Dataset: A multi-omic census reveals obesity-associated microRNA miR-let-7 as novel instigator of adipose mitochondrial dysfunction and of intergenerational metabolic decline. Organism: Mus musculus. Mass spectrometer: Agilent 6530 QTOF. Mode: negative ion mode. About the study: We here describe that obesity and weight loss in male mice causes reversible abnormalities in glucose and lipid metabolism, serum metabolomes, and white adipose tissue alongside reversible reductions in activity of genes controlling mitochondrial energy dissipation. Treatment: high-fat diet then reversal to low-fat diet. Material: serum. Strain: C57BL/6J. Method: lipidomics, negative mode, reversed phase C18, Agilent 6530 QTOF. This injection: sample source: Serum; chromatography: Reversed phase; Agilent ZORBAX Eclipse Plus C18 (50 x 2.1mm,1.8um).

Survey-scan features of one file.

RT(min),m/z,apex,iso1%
0.83,323.186,5.2e3,22
0.86,719.457,2.4e4,39
0.87,955.972,1.8e5,18
0.87,1079.976,1.0e4,46
0.87,695.412,9.0e3,44
0.87,978.978,6.2e3,-
0.87,963.004,3.8e3,-
0.88,980.018,1.2e7,24
0.88,1033.988,2.8e5,22
0.88,981.262,2.3e5,-
0.88,983.013,1.1e5,16
0.88,805.985,7.8e4,19
0.88,966.000,7.2e4,22
0.88,1062.018,1.9e4,26
0.88,982.411,1.6e4,-
0.88,994.030,5.5e3,-
0.88,1040.038,5.1e3,34
0.88,1024.040,3.5e3,-
0.88,1010.026,1.4e4,29
0.88,981.739,4.5e3,-
0.88,996.013,4.3e3,-
0.89,981.622,1.3e4,-
0.90,576.330,1.0e4,37
0.90,171.138,8.5e3,-
0.90,600.331,6.3e3,43
0.91,675.429,2.0e4,39
0.91,651.386,9.8e3,33
0.92,552.330,6.1e4,29
0.92,61.989,3.7e3,-
0.93,143.992,7.0e3,-
0.93,634.334,5.1e3,43
0.93,225.003,4.0e3,-
0.94,387.026,8.3e3,14
0.94,463.012,5.8e3,17
0.94,325.197,3.6e3,-
0.95,201.037,8.8e3,-
0.95,607.358,5.5e3,48
0.95,179.056,3.8e3,-
0.96,194.989,1.9e4,-
0.96,243.196,3.9e3,-
0.96,295.227,3.6e3,-
0.97,171.028,3.9e4,7
0.97,631.398,1.8e4,35
0.97,89.025,7.4e3,-
0.97,381.009,6.9e3,-
0.97,339.201,5.1e3,-
0.97,450.262,3.9e3,-
0.97,277.184,3.5e3,-
0.97,319.191,3.9e3,-
0.97,529.329,3.8e3,44
0.97,253.031,3.5e3,-
0.99,297.243,9.4e3,22
0.99,540.326,4.4e3,38
0.99,216.935,4.3e3,-
1.00,127.002,1.2e4,-
1.00,379.246,4.3e3,-
1.00,209.155,3.7e3,19
1.02,587.365,2.1e4,35
1.02,586.362,4.9e3,-
1.03,558.286,4.5e3,-
1.04,660.349,2.0e4,34
1.04,504.309,5.7e3,-
1.04,736.336,5.4e3,48
1.04,742.353,3.5e3,-
1.05,476.278,3.4e4,27
1.06,578.347,4.5e5,29
1.06,1097.677,1.3e4,58
1.07,343.228,1.1e4,25
1.07,1121.677,9.3e3,64
1.07,602.346,1.8e5,32
1.07,500.282,6.5e4,29
1.07,1145.678,5.8e3,71
1.07,425.232,4.6e3,-
1.07,708.351,3.6e3,43
1.08,524.278,7.1e4,30
1.08,626.346,6.9e4,37
1.08,543.335,3.2e4,33
1.08,606.285,7.5e3,-
1.08,582.286,7.3e3,36
1.08,542.337,7.2e3,-
1.09,319.226,2.8e4,25
1.09,197.155,1.7e4,13
1.09,401.229,1.3e4,27
1.09,684.349,7.9e3,-
1.09,279.159,6.4e3,-
1.09,446.204,4.9e3,-
1.09,528.307,3.8e3,-
1.10,269.213,6.7e3,21
1.10,181.071,4.7e3,-
1.10,566.343,4.0e3,-
1.10,351.216,3.6e3,-
1.11,293.178,7.9e3,-
1.12,445.200,1.9e4,-
1.13,1287.016,4.6e3,30
1.13,305.215,3.7e3,-
1.14,485.285,6.1e3,37
1.15,499.308,4.9e4,-
1.16,498.311,1.2e4,-
1.16,1073.677,5.6e3,54
1.17,223.170,2.2e4,17
1.17,234.977,3.9e3,-
1.18,480.309,1.2e4,31
1.19,554.347,9.1e5,31
1.19,1049.678,4.6e4,54
1.19,636.349,3.4e4,31
1.19,1131.680,6.7e3,61
1.19,1545.008,6.5e3,80
1.19,530.305,5.1e3,-
1.19,540.329,3.9e3,35
1.20,712.342,1.0e4,38
1.20,608.318,6.3e3,31
1.20,718.357,4.8e3,42
1.20,630.365,4.2e3,-
1.21,614.367,7.7e3,37
1.21,502.293,4.1e3,-
1.21,584.351,3.5e3,-
1.21,119.037,1.8e5,-
1.21,455.282,4.4e4,-
1.22,1075.692,1.1e4,52
1.23,454.285,1.1e4,-
1.24,120.039,1.2e4,-
1.24,456.286,1.1e4,-
1.24,301.003,4.9e3,-
1.24,586.341,4.4e3,-
1.24,232.976,3.5e3,-
1.25,604.360,3.2e4,37
1.26,452.278,5.9e4,23
1.26,534.281,7.5e3,28
1.26,218.933,3.6e3,-
1.28,410.260,6.2e3,-
1.28,235.170,4.5e3,-
1.28,305.208,3.5e3,-
1.29,411.256,2.6e4,24
1.29,305.172,5.6e3,-
1.31,624.317,3.8e3,43
1.32,542.314,4.3e3,-
1.33,199.171,3.5e4,17
1.33,281.174,8.2e3,19
1.34,506.325,4.5e3,33
1.35,580.362,3.6e5,31
1.35,662.364,2.2e4,33
1.35,1101.709,9.6e3,57
1.35,156.992,6.3e3,-
1.36,738.351,6.7e3,38
1.36,568.338,4.5e3,40
1.36,744.368,5.2e3,39
1.37,469.296,3.8e3,-
1.38,237.186,4.7e4,16
1.38,319.192,9.8e3,21
1.38,299.259,6.3e3,23
1.39,489.277,1.4e4,32
1.39,498.290,4.3e3,-
1.40,271.228,6.4e3,23
1.43,478.293,1.4e4,33
1.45,540.365,4.5e3,34
1.49,568.357,7.6e3,37
1.53,473.282,1.4e4,33
1.55,225.186,5.9e4,16
1.55,307.189,9.7e3,24
1.55,387.274,4.0e3,-
1.58,606.376,5.0e3,36
1.63,249.186,1.5e4,20
1.63,158.976,1.1e4,-
1.63,490.280,4.7e3,-
1.64,297.243,3.9e3,27
1.65,489.277,1.4e4,-
1.66,421.157,3.5e3,-
1.75,100.934,5.2e3,-
1.75,341.269,4.6e3,25
1.79,355.228,5.1e3,25
1.84,275.202,6.5e3,24
1.84,558.333,3.5e3,37
1.85,740.367,6.9e3,38
1.86,582.378,3.3e5,31
1.86,664.380,2.3e4,34
1.86,1105.740,8.6e3,61
1.86,508.340,4.6e3,35
1.87,413.290,1.6e4,29
1.87,746.383,6.5e3,38
1.90,251.202,1.2e4,19
1.98,480.309,2.2e4,26
1.99,562.313,3.7e3,30
2.00,61.989,3.6e3,-
2.05,608.392,9.5e3,-
2.11,473.211,6.8e3,22
2.11,385.191,4.3e3,22
2.12,227.202,2.6e5,15
2.12,309.205,4.5e4,20
2.12,391.208,1.4e4,21
2.12,467.194,3.7e3,27
2.13,463.012,4.5e3,-
2.29,359.220,1.5e4,24
2.30,277.218,1.2e5,19
2.30,441.228,5.5e3,26
2.32,100.934,6.0e3,-
2.36,301.217,1.1e4,21
2.37,596.391,3.6e3,41
2.42,411.207,1.3e4,25
2.42,365.231,5.5e3,-
2.43,529.423,3.1e4,37
2.43,693.429,1.2e4,41
2.43,493.209,1.1e4,27
2.43,338.198,8.0e3,27
2.43,351.196,7.4e3,-
2.43,575.212,6.8e3,29
2.43,548.310,6.6e3,34
2.43,769.415,5.3e3,36
2.43,775.432,5.2e3,44
2.43,605.408,3.5e3,47
2.44,253.218,1.6e6,18
2.44,335.221,2.6e5,19
2.44,417.223,7.5e4,20
2.44,611.426,3.0e4,34
2.44,499.226,2.2e4,27
2.44,389.192,7.5e3,-
2.44,687.412,6.3e3,47
2.44,851.419,4.3e3,39
2.44,433.200,3.7e3,26
2.44,741.509,3.7e3,56
2.44,311.174,3.7e3,26
2.45,465.304,1.0e5,30
2.45,581.229,7.2e3,30
2.45,416.310,3.7e3,-
2.46,547.307,1.6e4,-
2.46,657.216,4.3e3,-
2.47,415.306,1.4e4,-
2.61,467.318,5.2e3,-
2.64,241.217,1.7e4,17
2.65,100.934,7.9e3,-
2.68,479.320,6.8e3,34
2.70,695.312,6.3e3,47
2.70,309.176,3.6e3,-
2.71,421.157,4.1e3,-
2.72,499.177,4.0e3,-
2.77,391.247,4.8e3,27
2.78,415.212,7.0e3,-
2.78,607.245,6.5e3,33
2.78,601.228,4.7e3,36
2.78,883.676,3.5e3,61
2.79,279.234,1.8e6,20
2.79,361.236,2.6e5,21
2.79,736.518,1.1e5,47
2.79,443.239,7.1e4,24
2.79,581.454,3.8e4,40
2.79,663.457,2.9e4,45
2.79,525.241,2.0e4,27
2.79,745.460,1.2e4,48
2.79,437.222,1.1e4,26
2.79,377.210,6.8e3,24
2.79,739.496,5.8e3,-
2.79,827.464,4.8e3,51
2.79,821.466,3.7e3,47
2.79,965.679,3.6e3,54
2.80,629.454,1.9e4,47
2.80,519.225,7.9e3,31
2.80,364.213,7.0e3,27
2.81,327.233,3.1e5,22
2.81,409.236,5.5e4,25
2.81,491.239,1.2e4,29
2.81,711.457,1.1e4,47
2.81,818.521,7.5e3,53
2.81,793.462,3.8e3,69
2.81,463.208,3.8e3,27
2.81,573.242,3.5e3,34
2.81,687.457,8.0e3,43
2.82,605.454,1.5e4,41
2.82,610.408,1.2e4,34
2.82,653.454,5.4e3,45
2.82,769.460,3.5e3,50
2.83,303.233,3.0e5,21
2.83,385.236,5.1e4,25
2.83,467.239,1.2e4,28
2.83,549.242,3.8e3,39
2.86,446.206,3.6e3,-
2.87,267.233,3.4e4,20
2.87,762.533,6.9e3,54
2.87,349.236,6.1e3,21
2.90,489.278,5.5e3,-
2.91,445.202,1.1e4,-
2.96,339.233,5.3e4,27
2.98,605.406,8.5e3,44
3.01,367.247,5.3e3,22
3.02,501.242,3.7e4,27
3.02,329.249,3.5e4,24
3.02,583.245,1.2e4,-
3.02,411.251,7.0e3,31
3.02,855.451,6.3e3,42
3.02,435.213,5.9e3,29
3.02,143.992,5.5e3,-
3.02,861.467,4.1e3,44
3.02,975.682,4.0e3,58
3.02,887.662,3.5e3,69
3.03,255.234,2.5e6,18
3.03,337.236,4.0e5,20
3.03,419.239,1.3e5,22
3.03,533.454,4.6e4,37
3.03,615.457,4.5e4,43
3.03,495.225,1.5e4,27
3.03,353.210,1.2e4,20
3.03,340.216,1.1e4,-
3.03,691.443,1.1e4,42
3.03,779.464,9.6e3,45
3.03,391.208,8.9e3,20
3.03,773.447,8.2e3,45
3.03,609.440,7.9e3,38
3.03,811.676,5.1e3,51
3.03,351.222,5.0e3,-
3.03,659.231,5.0e3,35
3.03,893.679,4.9e3,61
3.03,473.210,4.2e3,26
3.03,1051.668,4.1e3,56
3.03,313.191,3.9e3,23
3.03,969.665,3.8e3,58
3.03,397.245,3.7e3,41
3.03,341.111,3.6e3,-
3.04,697.460,2.2e4,44
3.04,413.222,2.1e4,23
3.04,596.365,3.5e3,-
3.05,577.228,8.8e3,-
3.05,665.248,3.7e3,33
3.06,248.961,6.1e3,-
3.06,1176.235,4.3e3,41
3.09,305.248,5.2e4,20
3.09,387.251,8.7e3,28
3.10,641.418,3.5e3,-
3.13,469.029,3.8e3,-
3.14,588.429,8.1e3,40
3.14,537.378,7.1e3,36
3.17,329.248,4.5e4,23
3.17,411.251,1.0e4,27
3.17,559.469,4.4e3,40
3.18,641.470,4.5e3,-
3.19,609.260,1.0e4,-
3.20,825.477,8.5e3,51
3.21,445.254,1.6e5,22
3.21,743.474,1.4e4,44
3.21,831.495,1.0e4,51
3.21,461.229,6.7e3,-
3.21,339.209,6.1e3,29
3.21,423.265,5.0e3,40
3.21,1129.714,4.7e3,70
3.21,913.499,3.8e3,-
3.22,281.249,4.3e6,20
3.22,363.252,5.9e5,22
3.22,585.486,1.1e5,38
3.22,667.488,8.4e4,41
3.22,749.491,3.0e4,45
3.22,439.237,2.3e4,23
3.22,379.226,1.6e4,25
3.22,417.223,1.2e4,25
3.22,661.471,1.1e4,42
3.22,889.723,1.0e4,61
3.22,971.726,8.9e3,70
3.22,1053.730,5.9e3,63
3.22,499.224,5.7e3,34
3.22,965.709,5.5e3,65
3.22,1047.712,5.2e3,61
3.22,377.236,4.7e3,-
3.22,1202.250,4.2e3,41
3.22,421.211,3.9e3,32
3.23,521.240,1.4e4,27
3.23,366.229,1.3e4,24
3.23,423.269,4.9e3,40
3.23,683.462,3.6e3,48
3.24,527.257,3.6e4,29
3.24,603.243,7.1e3,-
3.24,393.262,6.4e3,25
3.24,907.481,5.4e3,57
3.24,622.382,4.5e3,-
3.26,685.246,4.3e3,36
3.27,349.235,3.5e3,-
3.30,634.470,3.6e3,-
3.31,764.549,4.4e4,48
3.32,355.264,1.3e4,27
3.32,846.552,4.1e3,60
3.34,590.445,2.0e4,38
3.37,560.434,4.9e4,37
3.37,331.264,3.5e4,23
3.37,572.434,6.3e3,39
3.38,269.248,1.8e4,18
3.38,413.268,6.0e3,31
3.42,602.445,2.5e4,37
3.44,604.460,7.8e4,37
3.44,686.464,3.7e3,53
3.45,307.264,3.0e4,20
3.46,389.275,4.6e3,28
3.50,776.498,6.7e3,50
3.53,445.204,9.2e3,-
3.53,1370.778,3.6e3,80
3.55,574.451,3.6e5,35
3.55,295.264,1.1e4,23
3.56,656.453,1.1e4,40
3.56,587.453,5.4e3,-
3.58,586.450,1.5e4,-
3.59,616.460,2.7e4,41
3.63,618.476,9.6e4,36
3.63,700.478,4.5e3,-
3.65,604.460,1.7e4,40
3.65,630.475,3.7e3,-
3.67,357.279,5.0e3,23
